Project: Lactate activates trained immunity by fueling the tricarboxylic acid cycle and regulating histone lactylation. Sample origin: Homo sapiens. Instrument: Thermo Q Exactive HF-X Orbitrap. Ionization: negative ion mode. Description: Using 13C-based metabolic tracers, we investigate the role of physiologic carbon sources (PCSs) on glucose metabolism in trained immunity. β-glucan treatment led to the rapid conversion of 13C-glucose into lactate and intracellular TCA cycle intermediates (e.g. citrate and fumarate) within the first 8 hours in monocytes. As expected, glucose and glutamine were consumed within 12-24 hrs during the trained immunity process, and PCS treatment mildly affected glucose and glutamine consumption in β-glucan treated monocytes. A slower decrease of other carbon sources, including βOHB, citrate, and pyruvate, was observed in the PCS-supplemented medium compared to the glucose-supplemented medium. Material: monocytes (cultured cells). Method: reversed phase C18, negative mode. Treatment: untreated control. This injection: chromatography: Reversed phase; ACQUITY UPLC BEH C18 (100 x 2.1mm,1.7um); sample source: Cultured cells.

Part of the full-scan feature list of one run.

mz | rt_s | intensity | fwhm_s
218.9972 | 154 | 1.3e4 | 6
306.0659 | 155 | 4.1e3 | 33
170.0828 | 156 | 5.5e4 | 3
208.9350 | 156 | 4.0e4 | 7
284.0659 | 156 | 1.6e4 | 4
309.0654 | 156 | 1.0e4 | 5
206.0496 | 156 | 7.5e3 | 4
346.0649 | 156 | 4.2e3 | 5
392.1030 | 156 | 3.9e3 | 9
387.0428 | 156 | 1.1e4 | 4
240.0010 | 156 | 9.3e3 | 8
231.0449 | 158 | 1.1e4 | 7
248.0602 | 158 | 8.5e3 | 6
291.0739 | 158 | 3.8e3 | 6
236.8709 | 159 | 4.1e4 | 141
158.0828 | 159 | 3.6e4 | 7
274.0759 | 159 | 7.6e3 | 8
270.0558 | 159 | 5.3e3 | 4
280.0865 | 159 | 4.2e3 | 14
338.0568 | 159 | 4.1e3 | 4
318.0660 | 159 | 1.0e4 | 10
257.0783 | 159 | 6.3e3 | 3
262.8542 | 159 | 4.6e3 | 25
252.0881 | 159 | 1.8e4 | 4
290.0709 | 159 | 1.0e4 | 18
202.0185 | 159 | 3.8e3 | 5
208.9351 | 160 | 4.0e4 | 5
399.0546 | 160 | 7.5e3 | 4
258.0082 | 160 | 4.4e3 | 3
234.0776 | 160 | 5.1e4 | 4
221.0936 | 160 | 1.8e4 | 9
292.1307 | 160 | 8.1e3 | 4
290.8937 | 160 | 6.2e3 | 26
342.0521 | 160 | 4.4e3 | 4
238.0838 | 161 | 1.2e4 | 5
196.8948 | 161 | 6.9e3 | 26
231.0449 | 161 | 5.9e3 | 12
232.0289 | 161 | 2.9e4 | 16
226.0217 | 161 | 7.2e3 | 7
352.0716 | 161 | 4.9e3 | 8
236.0602 | 161 | 3.6e4 | 15
302.0822 | 161 | 5.1e3 | 4
326.1017 | 161 | 4.8e3 | 13
270.0623 | 163 | 7.8e3 | 5
151.0616 | 163 | 4.8e3 | 2
230.0496 | 163 | 1.7e4 | 5
202.0548 | 163 | 2.3e4 | 2
230.8824 | 163 | 9.8e3 | 25
168.0784 | 163 | 4.5e3 | 7
251.1041 | 164 | 3.4e4 | 5
158.9791 | 164 | 2.4e4 | 29
304.9145 | 164 | 5.3e3 | 25
238.0878 | 164 | 4.5e3 | 4
239.8719 | 164 | 3.9e4 | 141
220.0289 | 164 | 1.6e4 | 8
272.8831 | 164 | 7.7e3 | 20
238.9160 | 164 | 4.8e3 | 11
243.0448 | 164 | 4.5e3 | 18
151.0616 | 164 | 3.9e3 | 4
241.9111 | 164 | 3.8e3 | 26
242.8679 | 164 | 3.8e3 | 89
233.0129 | 164 | 2.2e4 | 7
210.0269 | 164 | 1.6e4 | 9
220.8536 | 164 | 7.0e3 | 24
239.1042 | 164 | 6.6e3 | 6
219.0779 | 164 | 6.0e3 | 8
304.0866 | 164 | 4.7e3 | 10
292.8919 | 164 | 4.3e3 | 26
170.8714 | 164 | 4.3e3 | 24
222.8507 | 164 | 4.3e3 | 25
297.0591 | 165 | 5.2e3 | 9
242.8731 | 166 | 4.2e4 | 141
289.0504 | 166 | 2.1e4 | 4
194.9058 | 166 | 7.2e3 | 29
184.0620 | 166 | 4.2e3 | 12
377.1360 | 166 | 3.8e3 | 3
180.0341 | 167 | 1.7e4 | 10
231.0813 | 167 | 6.3e3 | 5
278.0707 | 167 | 4.7e3 | 22
262.0394 | 167 | 1.4e4 | 11
266.0707 | 168 | 3.0e4 | 11
294.0658 | 168 | 4.7e3 | 29
308.8644 | 168 | 4.4e3 | 25
206.0497 | 168 | 3.3e4 | 12
264.0551 | 168 | 1.0e4 | 12
199.0075 | 168 | 8.8e3 | 18
304.0793 | 169 | 1.1e4 | 4
244.0288 | 169 | 4.5e3 | 16
261.0554 | 169 | 1.8e4 | 18
320.0816 | 169 | 5.1e3 | 15
209.0460 | 169 | 4.8e3 | 5
281.0896 | 169 | 4.3e3 | 4
216.0340 | 170 | 1.9e4 | 11
180.9001 | 170 | 8.2e3 | 25
220.0653 | 170 | 4.7e4 | 9
172.9915 | 170 | 1.6e4 | 2
302.0710 | 170 | 9.5e3 | 5
296.0815 | 170 | 6.8e3 | 13
200.0934 | 170 | 4.7e3 | 15
188.0933 | 170 | 4.2e4 | 9
158.9790 | 170 | 2.5e4 | 16
151.0616 | 170 | 4.7e3 | 6
321.0591 | 170 | 4.1e3 | 5
210.0888 | 171 | 1.4e4 | 2
260.0238 | 171 | 7.1e3 | 6
222.0445 | 171 | 5.0e3 | 7
269.0097 | 171 | 4.8e3 | 8
286.0509 | 171 | 4.0e3 | 5
390.1349 | 172 | 2.0e4 | 3
218.9638 | 172 | 1.6e4 | 46
312.0765 | 172 | 6.4e3 | 13
163.0617 | 172 | 6.0e3 | 64
245.0968 | 172 | 5.9e3 | 4
200.9868 | 172 | 5.7e3 | 23
158.0828 | 172 | 3.5e4 | 8
210.0888 | 172 | 2.1e4 | 6
235.1092 | 172 | 1.1e4 | 7
172.9873 | 172 | 8.6e3 | 2
242.9439 | 172 | 4.7e3 | 21
224.0602 | 173 | 2.3e4 | 8
173.9915 | 173 | 1.3e4 | 6
340.8363 | 173 | 5.2e3 | 25
296.1006 | 174 | 2.8e4 | 4
328.0460 | 174 | 9.2e3 | 4
258.0445 | 175 | 3.2e4 | 12
275.0347 | 175 | 8.9e3 | 9
292.0865 | 176 | 3.6e4 | 15
208.0653 | 176 | 8.3e3 | 8
220.1017 | 176 | 4.1e3 | 8
326.1252 | 176 | 8.9e3 | 8
292.1671 | 176 | 6.2e3 | 5
245.0605 | 177 | 4.0e4 | 11
180.0671 | 177 | 1.1e4 | 8
232.0289 | 177 | 1.1e4 | 9
249.0632 | 177 | 4.4e3 | 5
292.1195 | 178 | 3.9e4 | 9
217.0180 | 178 | 1.7e4 | 9
236.0932 | 178 | 9.3e3 | 9
341.9385 | 178 | 6.4e3 | 7
323.9538 | 179 | 2.5e4 | 6
286.0759 | 179 | 9.3e3 | 4
242.0166 | 179 | 4.6e3 | 7
228.0010 | 179 | 3.8e3 | 9
302.0667 | 179 | 4.1e4 | 4
296.1145 | 179 | 2.9e4 | 8
325.9508 | 179 | 2.4e4 | 6
266.0898 | 179 | 1.2e4 | 4
250.0758 | 179 | 1.1e4 | 9
251.0790 | 179 | 9.1e3 | 4
343.9356 | 179 | 8.8e3 | 6
151.0616 | 179 | 4.3e3 | 8
375.9840 | 179 | 8.1e3 | 7
286.9960 | 179 | 6.2e3 | 7
329.0858 | 179 | 5.8e3 | 4
350.1729 | 179 | 4.6e3 | 4
253.0583 | 179 | 3.8e3 | 4
181.0132 | 180 | 4.1e3 | 3
354.0450 | 180 | 5.7e3 | 6
276.0551 | 180 | 5.1e3 | 7
354.0520 | 181 | 6.0e3 | 5
215.0500 | 181 | 3.9e3 | 7
286.9735 | 181 | 2.8e4 | 6
281.1081 | 181 | 1.4e4 | 18
385.9462 | 181 | 7.1e3 | 7
190.0514 | 181 | 6.1e3 | 4
233.0870 | 181 | 5.9e3 | 15
195.0667 | 181 | 5.7e3 | 9
165.0562 | 182 | 1.9e4 | 6
387.9432 | 182 | 6.9e3 | 7
279.1354 | 182 | 4.6e3 | 7
164.0358 | 182 | 1.9e4 | 5
221.0935 | 182 | 1.5e4 | 6
235.8721 | 182 | 4.2e3 | 5
265.0945 | 183 | 1.6e4 | 10
265.1197 | 183 | 1.0e4 | 6
207.1081 | 183 | 7.3e3 | 6
259.1302 | 183 | 4.7e3 | 3
315.1568 | 183 | 4.7e3 | 5
276.1019 | 183 | 5.2e3 | 5
205.0872 | 183 | 5.0e3 | 8
255.0449 | 184 | 2.4e4 | 8
187.9423 | 184 | 1.6e4 | 46
316.1521 | 184 | 7.8e3 | 6
213.9985 | 185 | 4.8e4 | 4
317.0635 | 185 | 4.6e3 | 6
264.0550 | 185 | 1.5e4 | 8
218.9972 | 185 | 6.9e3 | 6
241.1085 | 185 | 5.3e3 | 8
328.9559 | 185 | 1.2e4 | 6
204.0805 | 185 | 1.0e4 | 4
275.0711 | 185 | 5.9e3 | 6
392.1506 | 185 | 5.9e3 | 3
287.0443 | 185 | 4.1e3 | 7
349.0136 | 186 | 4.4e4 | 7
263.0975 | 186 | 4.2e4 | 17
271.0704 | 186 | 3.7e4 | 7
191.0202 | 186 | 1.9e4 | 8
333.0411 | 186 | 1.6e4 | 7
311.1077 | 186 | 1.0e4 | 7
338.9847 | 186 | 8.3e3 | 7
